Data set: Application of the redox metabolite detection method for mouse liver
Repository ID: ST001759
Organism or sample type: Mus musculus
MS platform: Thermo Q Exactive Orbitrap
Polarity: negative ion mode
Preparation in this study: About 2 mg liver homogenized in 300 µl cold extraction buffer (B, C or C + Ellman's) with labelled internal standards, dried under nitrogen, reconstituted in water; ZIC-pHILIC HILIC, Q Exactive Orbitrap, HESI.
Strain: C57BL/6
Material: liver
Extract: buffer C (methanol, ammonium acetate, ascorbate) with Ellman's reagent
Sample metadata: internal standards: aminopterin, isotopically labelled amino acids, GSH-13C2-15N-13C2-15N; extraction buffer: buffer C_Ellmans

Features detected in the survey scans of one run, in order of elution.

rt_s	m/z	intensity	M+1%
788	135.971	4.6e5	-
789	251.016	3.4e4	-
790	295.885	7.2e4	-
790	313.931	3.9e4	-
793	312.914	3.1e4	-
795	162.960	1.1e5	-
795	258.921	4.4e4	-
795	107.050	3.6e4	-
795	166.041	3.4e4	-
795	298.914	3.1e4	-
799	135.971	4.6e5	-
799	204.913	6.6e4	-
799	173.958	5.3e4	-
801	244.906	4.8e4	-
801	183.968	4.4e4	-
801	92.025	3.4e4	-
801	310.878	3.3e4	-
804	89.024	4.0e5	-
804	96.977	7.5e4	-
804	320.896	3.1e4	-
806	80.965	1.4e5	-
806	140.978	1.3e5	-
806	180.958	6.8e4	-
806	312.172	3.1e4	-
810	394.851	3.4e4	-
810	194.940	3.1e4	-
812	74.994	4.7e4	-
812	458.903	3.4e4	-
812	93.019	3.1e4	-
815	96.977	8.3e4	-
817	232.925	7.8e4	-
818	294.904	5.4e4	-
823	89.025	4.5e5	3
825	306.986	3.5e5	15
825	257.982	1.6e5	-
825	259.985	3.3e4	-
828	213.982	1.1e5	-
828	146.966	3.6e4	-
830	100.986	2.0e5	-
834	154.948	1.5e5	-
